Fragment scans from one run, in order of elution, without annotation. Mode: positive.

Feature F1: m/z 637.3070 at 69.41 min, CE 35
x=191.2267 y=4
x=209.0860 y=10
x=211.0133 y=3
x=223.1055 y=3
x=235.1478 y=4
x=239.0250 y=7
x=297.1454 y=8
x=315.1792 y=23
x=325.2873 y=4
x=326.3524 y=4
x=359.2005 y=72
x=385.3070 y=16
x=403.3289 y=19
x=413.4277 y=4
x=489.3380 y=16
x=507.1650 y=100
x=561.3229 y=17
x=619.4874 y=6

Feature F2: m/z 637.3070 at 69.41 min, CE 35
x=191.2421 y=4
x=209.0816 y=7
x=211.1090 y=2
x=235.1611 y=4
x=239.0939 y=5
x=297.1691 y=6
x=315.1284 y=17
x=326.3245 y=4
x=359.2172 y=59
x=360.2913 y=3
x=385.2874 y=11
x=403.1951 y=18
x=413.3652 y=3
x=489.2734 y=14
x=507.2366 y=100
x=508.3415 y=5
x=561.3196 y=11
x=619.4064 y=5

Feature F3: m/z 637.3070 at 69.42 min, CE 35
x=299.1946 y=8
x=315.1147 y=13
x=316.1791 y=13
x=317.2168 y=12
x=359.1880 y=28
x=360.2420 y=43
x=361.2119 y=48
x=386.2527 y=10
x=387.3383 y=12
x=404.2122 y=16
x=405.2994 y=18
x=490.3274 y=10
x=491.3667 y=13
x=507.2528 y=20
x=508.2724 y=76
x=509.2172 y=100
x=562.4106 y=7
x=563.4163 y=15

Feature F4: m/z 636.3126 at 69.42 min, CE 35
x=209.1152 y=16
x=297.1939 y=62
x=314.1171 y=20
x=315.1430 y=15
x=357.2272 y=24
x=359.2135 y=97
x=383.3520 y=56
x=384.3185 y=20
x=385.2819 y=31
x=402.2860 y=13
x=403.2891 y=23
x=487.2005 y=98
x=488.2323 y=46
x=489.2663 y=15
x=505.3893 y=18
x=506.2790 y=100
x=507.2267 y=47
x=560.4405 y=23

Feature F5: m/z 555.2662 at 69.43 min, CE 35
x=181.0521 y=9
x=277.2255 y=5
x=311.1401 y=4
x=405.2446 y=11
x=406.2452 y=41
x=407.2825 y=100
x=424.4497 y=11
x=425.2906 y=45
x=478.3677 y=5
x=479.3005 y=15
x=522.4807 y=2
x=536.5721 y=3
x=537.3491 y=6

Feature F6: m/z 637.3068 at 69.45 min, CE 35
x=209.1390 y=8
x=235.2202 y=3
x=239.1092 y=5
x=297.2009 y=6
x=303.2684 y=3
x=315.1513 y=17
x=325.3657 y=3
x=326.3304 y=3
x=327.3345 y=3
x=359.2815 y=60
x=385.2795 y=12
x=403.2580 y=19
x=413.2875 y=3
x=489.3205 y=14
x=507.2487 y=100
x=508.3476 y=3
x=561.3654 y=12
x=619.3460 y=5

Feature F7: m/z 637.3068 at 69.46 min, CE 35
x=209.1069 y=7
x=315.1414 y=11
x=316.0794 y=11
x=317.2326 y=8
x=359.2496 y=30
x=360.2175 y=47
x=361.3152 y=41
x=386.2980 y=10
x=387.3370 y=10
x=404.2480 y=16
x=405.2383 y=10
x=490.2775 y=11
x=491.3172 y=9
x=507.2266 y=19
x=508.2946 y=100
x=509.3164 y=62
x=562.4823 y=7
x=563.4448 y=9

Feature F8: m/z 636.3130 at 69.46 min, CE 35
x=209.0934 y=12
x=297.1107 y=54
x=314.1736 y=15
x=357.2364 y=22
x=359.2075 y=88
x=383.2986 y=52
x=384.3099 y=14
x=385.3159 y=26
x=401.1616 y=11
x=402.2441 y=13
x=403.2579 y=16
x=487.2516 y=100
x=488.2246 y=30
x=489.3300 y=10
x=505.4006 y=11
x=506.2830 y=82
x=507.3273 y=28
x=560.3701 y=16

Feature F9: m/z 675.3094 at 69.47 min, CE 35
x=311.0958 y=6
x=495.1661 y=10
x=496.2432 y=2
x=513.2476 y=29
x=514.2455 y=11
x=545.1903 y=5
x=567.3925 y=2
x=625.3548 y=4
x=626.3659 y=3
x=643.2584 y=100
x=644.2717 y=39

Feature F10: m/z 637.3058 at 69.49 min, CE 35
x=209.0424 y=5
x=211.1245 y=5
x=315.1710 y=7
x=316.2068 y=7
x=317.1324 y=13
x=359.1978 y=15
x=360.2344 y=24
x=361.2217 y=55
x=385.2136 y=5
x=387.3232 y=12
x=404.4615 y=5
x=405.3085 y=18
x=491.4233 y=14
x=507.2526 y=9
x=508.4511 y=27
x=509.3751 y=100
x=563.4443 y=15
x=621.4728 y=7

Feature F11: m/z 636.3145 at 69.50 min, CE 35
x=209.1099 y=12
x=297.1411 y=58
x=314.1050 y=21
x=315.1856 y=14
x=357.3383 y=22
x=359.2085 y=96
x=383.2917 y=56
x=384.4482 y=25
x=385.3805 y=21
x=402.2332 y=13
x=403.2386 y=20
x=487.2474 y=94
x=488.2238 y=34
x=489.3002 y=14
x=505.3539 y=12
x=506.2997 y=100
x=507.3511 y=37
x=560.3697 y=18

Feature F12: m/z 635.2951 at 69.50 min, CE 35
x=204.9827 y=11
x=296.2617 y=6
x=297.1666 y=73
x=301.2057 y=5
x=309.2004 y=7
x=351.2221 y=6
x=357.2686 y=29
x=359.2252 y=7
x=383.3052 y=78
x=384.7993 y=5
x=385.4211 y=12
x=401.2397 y=19
x=431.2912 y=5
x=486.7458 y=25
x=487.3970 y=100
x=505.3140 y=15
x=559.2618 y=19
x=617.3882 y=5

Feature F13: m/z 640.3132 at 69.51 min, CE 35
x=211.0457 y=7
x=317.1655 y=17
x=359.1428 y=12
x=360.1971 y=25
x=361.2274 y=52
x=362.3251 y=25
x=387.2925 y=10
x=404.2963 y=7
x=405.2421 y=18
x=406.3192 y=10
x=491.3448 y=15
x=492.3938 y=10
x=507.3155 y=9
x=508.4378 y=27
x=509.3051 y=100
x=510.2576 y=56
x=563.2836 y=20
x=564.3398 y=7

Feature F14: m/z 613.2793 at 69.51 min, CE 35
x=395.2075 y=10
x=401.1628 y=12
x=409.2122 y=4
x=419.2086 y=7
x=427.2020 y=5
x=445.3297 y=4
x=447.3286 y=4
x=465.3525 y=8
x=517.2391 y=3
x=531.3179 y=3
x=545.3372 y=5
x=549.2159 y=6
x=559.2857 y=9
x=563.3594 y=7
x=576.8348 y=14
x=577.4616 y=39
x=594.2648 y=11
x=595.2897 y=100

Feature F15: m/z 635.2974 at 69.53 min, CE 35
x=204.9771 y=8
x=297.1469 y=54
x=309.1310 y=10
x=337.1328 y=4
x=350.1974 y=3
x=351.2613 y=5
x=357.3283 y=30
x=359.2074 y=5
x=383.3494 y=76
x=385.3034 y=12
x=401.3040 y=15
x=418.2967 y=3
x=419.3295 y=4
x=431.2093 y=4
x=487.2177 y=100
x=505.1811 y=10
x=559.4614 y=10
x=617.3104 y=4

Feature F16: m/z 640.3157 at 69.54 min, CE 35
x=317.1896 y=15
x=359.1752 y=12
x=360.2128 y=23
x=361.2189 y=49
x=362.2242 y=29
x=387.3165 y=8
x=388.3453 y=7
x=404.2502 y=7
x=405.1857 y=14
x=406.2778 y=8
x=491.3926 y=13
x=492.3251 y=8
x=507.2204 y=7
x=508.4512 y=31
x=509.3123 y=100
x=510.2646 y=49
x=563.4111 y=11
x=564.5050 y=7

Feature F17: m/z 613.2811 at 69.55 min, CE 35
x=395.2493 y=9
x=401.2646 y=15
x=407.2274 y=4
x=409.3020 y=4
x=419.3355 y=7
x=427.2049 y=8
x=445.2460 y=5
x=447.2424 y=5
x=465.2930 y=8
x=483.2240 y=4
x=545.3611 y=4
x=549.4252 y=7
x=559.3588 y=13
x=563.3920 y=6
x=576.8254 y=7
x=577.4421 y=42
x=594.4053 y=16
x=595.3742 y=100

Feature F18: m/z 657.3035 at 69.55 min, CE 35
x=217.1601 y=3
x=235.0923 y=2
x=405.2286 y=100

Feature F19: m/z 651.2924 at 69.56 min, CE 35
x=254.9695 y=2
x=271.0635 y=100
x=273.0804 y=2
x=299.1315 y=5
x=311.1979 y=4
x=313.2042 y=5
x=341.3827 y=4
x=399.3737 y=6
x=433.1268 y=6
x=457.4175 y=2
x=475.3281 y=5
x=501.3145 y=3
x=503.3619 y=97
x=519.0805 y=61
x=521.4708 y=4
x=575.2936 y=15
x=607.4430 y=7
x=633.5605 y=8

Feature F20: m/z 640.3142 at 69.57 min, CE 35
x=317.1906 y=23
x=318.2132 y=7
x=359.2310 y=13
x=360.2523 y=26
x=361.2596 y=56
x=362.2903 y=33
x=387.3162 y=13
x=388.2621 y=7
x=405.3102 y=17
x=406.2524 y=12
x=491.3210 y=14
x=492.3533 y=8
x=507.3132 y=7
x=508.3132 y=26
x=509.2947 y=100
x=510.2432 y=66
x=563.4137 y=8
x=564.4936 y=12

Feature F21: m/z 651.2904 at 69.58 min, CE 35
x=271.1313 y=97
x=310.9196 y=2
x=313.0602 y=4
x=393.1532 y=2
x=399.2714 y=3
x=403.1078 y=3
x=417.2021 y=3
x=433.2353 y=4
x=435.3159 y=3
x=475.1522 y=5
x=485.3413 y=4
x=503.2603 y=100
x=519.1840 y=69
x=521.3724 y=8
x=565.1368 y=5
x=575.3645 y=15
x=633.4916 y=9

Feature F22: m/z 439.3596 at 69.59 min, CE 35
x=135.0834 y=3
x=163.1410 y=3
x=189.2409 y=3
x=191.1923 y=78
x=201.1147 y=5
x=203.1473 y=23
x=217.1347 y=9
x=231.1912 y=3
x=247.0783 y=4
x=249.2650 y=11
x=269.1144 y=3
x=285.1894 y=3
x=365.3626 y=3
x=393.4002 y=12
x=403.3663 y=7
x=421.2200 y=100

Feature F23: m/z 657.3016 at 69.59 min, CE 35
x=217.1199 y=3
x=405.1621 y=100
x=406.2055 y=2
x=639.4089 y=3

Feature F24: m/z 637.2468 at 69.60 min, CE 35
x=191.2098 y=5
x=209.0114 y=10
x=235.1528 y=5
x=239.1014 y=7
x=297.1425 y=9
x=303.1852 y=5
x=315.1296 y=24
x=325.3079 y=5
x=326.3254 y=5
x=359.2176 y=84
x=385.3630 y=16
x=403.1280 y=24
x=413.3497 y=5
x=489.2763 y=16
x=506.4105 y=13
x=507.2891 y=100
x=561.2972 y=15
x=619.4285 y=6

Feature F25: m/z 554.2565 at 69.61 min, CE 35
x=405.2894 y=100
x=406.2621 y=17
x=423.1325 y=13
x=477.2750 y=8
x=535.2657 y=2

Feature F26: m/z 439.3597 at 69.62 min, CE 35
x=135.1413 y=3
x=189.1889 y=3
x=191.1716 y=74
x=201.1480 y=6
x=203.2128 y=18
x=205.1425 y=3
x=217.2420 y=9
x=231.2215 y=4
x=247.1390 y=3
x=249.1732 y=11
x=269.0121 y=2
x=285.1848 y=6
x=403.3007 y=8
x=421.2237 y=100
x=429.9934 y=2

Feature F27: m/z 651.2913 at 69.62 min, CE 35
x=271.0470 y=100
x=311.1891 y=4
x=313.2207 y=4
x=399.4167 y=2
x=417.3680 y=2
x=433.1652 y=7
x=461.3234 y=3
x=475.3740 y=3
x=501.1769 y=3
x=503.3925 y=91
x=504.2728 y=2
x=519.2552 y=68
x=521.3755 y=7
x=557.3471 y=5
x=565.1769 y=7
x=575.3074 y=18
x=633.4489 y=5

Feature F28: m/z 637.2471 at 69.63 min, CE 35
x=191.1770 y=6
x=209.0487 y=13
x=235.0786 y=5
x=239.1151 y=9
x=297.0811 y=12
x=314.3777 y=5
x=315.1388 y=28
x=325.2383 y=5
x=326.2780 y=7
x=359.2027 y=100
x=385.1473 y=21
x=403.2863 y=25
x=413.3087 y=6
x=489.3385 y=22
x=506.8049 y=42
x=507.4318 y=93
x=561.3309 y=16
x=619.4240 y=8

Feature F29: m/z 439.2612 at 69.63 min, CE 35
x=135.0588 y=5
x=189.1545 y=3
x=191.1911 y=94
x=201.1794 y=8
x=203.1917 y=29
x=217.0916 y=14
x=231.0956 y=8
x=249.0849 y=11
x=275.1976 y=3
x=285.3020 y=5
x=347.3428 y=2
x=355.3875 y=2
x=364.9760 y=2
x=374.1877 y=6
x=393.4783 y=25
x=403.3633 y=9
x=420.4761 y=17
x=421.2978 y=100

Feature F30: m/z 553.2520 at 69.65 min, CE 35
x=405.2786 y=100
x=406.2747 y=5
x=423.0781 y=13
x=477.2219 y=7
x=535.3000 y=2

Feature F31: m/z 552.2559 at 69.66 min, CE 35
x=404.3116 y=100
x=405.2637 y=44
x=422.2552 y=10
x=423.2850 y=4
x=476.3295 y=9
x=477.3515 y=3
x=533.2657 y=2
x=534.4025 y=4

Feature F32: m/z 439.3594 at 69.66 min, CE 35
x=135.0154 y=4
x=147.0288 y=4
x=161.1097 y=3
x=175.2088 y=4
x=189.0918 y=3
x=191.1515 y=86
x=201.2581 y=5
x=203.0642 y=21
x=205.1063 y=9
x=217.1269 y=11
x=245.1433 y=3
x=247.2123 y=5
x=249.1198 y=13
x=285.1891 y=14
x=349.1912 y=4
x=393.4371 y=27
x=403.2841 y=13
x=421.2605 y=100

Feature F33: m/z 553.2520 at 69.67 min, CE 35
x=405.3193 y=26
x=406.3108 y=100
x=407.2709 y=12
x=423.1713 y=4
x=424.1237 y=14
x=478.2897 y=9
x=536.2698 y=2

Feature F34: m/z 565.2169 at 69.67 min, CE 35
x=271.0756 y=25
x=273.1436 y=14
x=275.1500 y=5
x=293.1724 y=8
x=357.2956 y=3
x=369.2377 y=7
x=385.3351 y=41
x=417.2845 y=7
x=433.1661 y=16
x=435.1974 y=5
x=461.2384 y=20
x=471.1736 y=6
x=489.1979 y=100
x=521.4384 y=6
x=529.3329 y=2
x=537.2946 y=2
x=546.3620 y=7
x=547.3344 y=45

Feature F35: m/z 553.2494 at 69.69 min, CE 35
x=405.2477 y=100
x=423.1559 y=9
x=477.2142 y=8

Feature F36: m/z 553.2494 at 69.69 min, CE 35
x=405.2903 y=100
x=406.2327 y=5
x=423.0955 y=13
x=477.2838 y=7

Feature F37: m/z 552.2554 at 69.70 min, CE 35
x=249.0726 y=11
x=309.2970 y=8
x=345.0168 y=9
x=386.4677 y=8
x=402.9739 y=10
x=404.3210 y=100
x=421.0643 y=21
x=475.2208 y=10
x=491.2011 y=12

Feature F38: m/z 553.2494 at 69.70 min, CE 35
x=405.3318 y=20
x=406.3002 y=35
x=407.2582 y=100
x=424.3105 y=6
x=425.2867 y=10
x=478.4592 y=3
x=479.3836 y=9
x=537.4177 y=2

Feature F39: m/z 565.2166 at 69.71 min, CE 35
x=229.2289 y=4
x=245.1222 y=3
x=271.0335 y=12
x=273.2076 y=28
x=275.2768 y=3
x=293.1145 y=6
x=385.3265 y=82
x=433.1548 y=6
x=435.1157 y=8
x=443.3474 y=2
x=461.2609 y=30
x=489.2042 y=100
x=491.3215 y=3
x=519.6041 y=4
x=521.5187 y=5
x=537.3550 y=2
x=546.4121 y=9
x=547.3996 y=28

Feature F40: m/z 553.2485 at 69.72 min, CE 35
x=405.2979 y=100
x=423.1433 y=10
x=477.3913 y=7

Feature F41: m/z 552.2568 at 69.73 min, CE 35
x=372.3721 y=24
x=403.3568 y=26
x=404.3605 y=91
x=476.2514 y=100
x=533.3892 y=21

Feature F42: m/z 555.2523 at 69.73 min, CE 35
x=405.3080 y=19
x=406.2825 y=40
x=407.2773 y=100
x=424.1542 y=5
x=425.2538 y=11
x=478.4047 y=2
x=479.2182 y=8

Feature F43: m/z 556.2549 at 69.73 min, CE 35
x=405.3223 y=15
x=406.3065 y=31
x=407.3097 y=100
x=408.3048 y=92
x=424.3318 y=6
x=425.2140 y=13
x=426.2075 y=10
x=479.2549 y=8
x=480.3903 y=10
x=537.3739 y=2
x=538.3936 y=3

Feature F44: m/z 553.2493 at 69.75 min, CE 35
x=405.2819 y=100
x=423.2601 y=11
x=477.1829 y=9

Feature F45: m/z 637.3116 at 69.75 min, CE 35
x=191.1857 y=6
x=209.1091 y=9
x=235.1792 y=5
x=239.1026 y=8
x=297.1481 y=10
x=315.1346 y=24
x=325.2612 y=4
x=326.3099 y=7
x=359.1954 y=86
x=385.2693 y=18
x=403.1600 y=25
x=413.2087 y=4
x=488.3234 y=6
x=489.2715 y=18
x=506.5661 y=18
x=507.2903 y=100
x=561.3213 y=17
x=619.4545 y=7

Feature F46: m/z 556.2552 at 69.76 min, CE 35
x=405.3481 y=11
x=406.3376 y=25
x=407.2806 y=74
x=408.2597 y=100
x=424.1578 y=3
x=425.1546 y=10
x=426.2323 y=10
x=478.5792 y=2
x=479.4510 y=5
x=480.2574 y=10
x=538.3273 y=3

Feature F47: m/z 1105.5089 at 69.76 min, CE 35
x=552.2831 y=88
x=553.3807 y=16
x=597.3262 y=45
x=615.8004 y=24
x=648.7060 y=30
x=733.3999 y=41
x=781.6310 y=80
x=957.4249 y=39
x=979.4282 y=29
x=1057.2485 y=30
x=1086.4421 y=20
x=1087.4307 y=100

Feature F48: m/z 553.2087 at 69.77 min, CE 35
x=405.3070 y=100
x=422.3928 y=2
x=423.1312 y=9
x=477.2755 y=8

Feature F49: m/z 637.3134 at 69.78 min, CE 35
x=191.1762 y=4
x=209.1345 y=9
x=235.1615 y=4
x=239.0756 y=6
x=297.1397 y=10
x=315.1483 y=19
x=325.2512 y=3
x=326.3110 y=5
x=359.2144 y=73
x=384.4616 y=4
x=385.2941 y=14
x=403.1920 y=20
x=413.2920 y=4
x=488.2632 y=5
x=489.2648 y=16
x=507.1785 y=100
x=561.4035 y=13
x=619.3502 y=5

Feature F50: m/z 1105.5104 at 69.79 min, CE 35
x=803.5627 y=56
x=841.4639 y=100
x=930.2544 y=72
x=949.7965 y=56
x=953.7156 y=97
x=1015.6290 y=75
x=1029.3535 y=56
x=1048.3046 y=75
x=1087.5189 y=69

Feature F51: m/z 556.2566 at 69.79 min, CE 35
x=405.3072 y=14
x=406.3331 y=24
x=407.2905 y=100
x=408.3445 y=29
x=424.4409 y=5
x=425.1813 y=14
x=426.1335 y=2
x=479.2018 y=11
x=480.3187 y=3
x=537.2941 y=2

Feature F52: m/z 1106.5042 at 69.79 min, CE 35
x=553.4335 y=100
x=554.0343 y=27
x=621.2946 y=29
x=717.3509 y=37
x=849.3340 y=27
x=946.4387 y=32
x=967.2268 y=32
x=974.7205 y=59
x=976.3750 y=37
x=1061.2214 y=27
x=1075.3745 y=73
x=1087.5190 y=29
x=1089.9641 y=54

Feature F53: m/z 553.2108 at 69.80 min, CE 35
x=405.2977 y=100
x=423.2125 y=8
x=477.1960 y=8

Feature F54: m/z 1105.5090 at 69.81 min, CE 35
x=740.6200 y=44
x=763.2559 y=100
x=769.6703 y=33
x=877.6871 y=47
x=923.5496 y=47
x=973.3744 y=47
x=975.6808 y=52
x=1059.8418 y=33
x=1086.5907 y=40

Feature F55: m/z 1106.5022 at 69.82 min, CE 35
x=403.9826 y=15
x=405.3550 y=30
x=477.3550 y=6
x=553.2416 y=100
x=868.7449 y=7
x=1062.3203 y=7
x=1087.0476 y=5

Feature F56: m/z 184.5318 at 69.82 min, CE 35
x=77.1060 y=3
x=100.0662 y=4
x=110.8285 y=3
x=125.0361 y=3
x=138.9523 y=4
x=139.9308 y=6
x=141.8925 y=11
x=142.8998 y=15
x=147.9709 y=20
x=165.9979 y=100
x=168.9807 y=20
x=170.2099 y=3
x=175.4292 y=13

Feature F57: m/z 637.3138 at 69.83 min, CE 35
x=209.1323 y=11
x=235.1443 y=5
x=239.1306 y=7
x=297.1019 y=10
x=303.1754 y=5
x=315.2038 y=24
x=327.3382 y=4
x=359.1788 y=81
x=385.3140 y=18
x=402.7289 y=5
x=403.4035 y=19
x=413.2757 y=6
x=488.2529 y=7
x=489.3373 y=18
x=506.5539 y=16
x=507.2843 y=100
x=561.4131 y=15
x=619.4333 y=5

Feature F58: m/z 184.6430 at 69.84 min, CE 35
x=138.8152 y=43
x=142.8484 y=40
x=143.8540 y=16
x=148.1133 y=46
x=166.1213 y=100
x=167.1063 y=16
x=169.0520 y=55
x=169.9722 y=47

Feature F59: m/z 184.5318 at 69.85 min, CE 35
x=86.8832 y=5
x=100.1187 y=4
x=129.9686 y=6
x=143.0162 y=24
x=148.0597 y=36
x=157.0658 y=5
x=166.0471 y=100
x=167.1121 y=9
x=168.9911 y=6
x=170.7157 y=7

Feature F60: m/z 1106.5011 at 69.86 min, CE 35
x=405.3743 y=23
x=406.1913 y=2
x=553.2728 y=100
x=554.2462 y=4
x=957.4403 y=3
x=974.6497 y=2
x=976.5848 y=8
x=1029.3702 y=2
x=1073.3508 y=2
x=1088.6859 y=2

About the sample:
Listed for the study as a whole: Petroselinum crispum, blank sample
Acquired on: LTQ-FT (Thermo Fisher Scientific)
Sample: tissue: root; organism: Petroselinum crispum; treatment: cultivation shelf grown, 15N labeled; cultivar: Paramount
Title: LC-MS analysis of parsley
Repository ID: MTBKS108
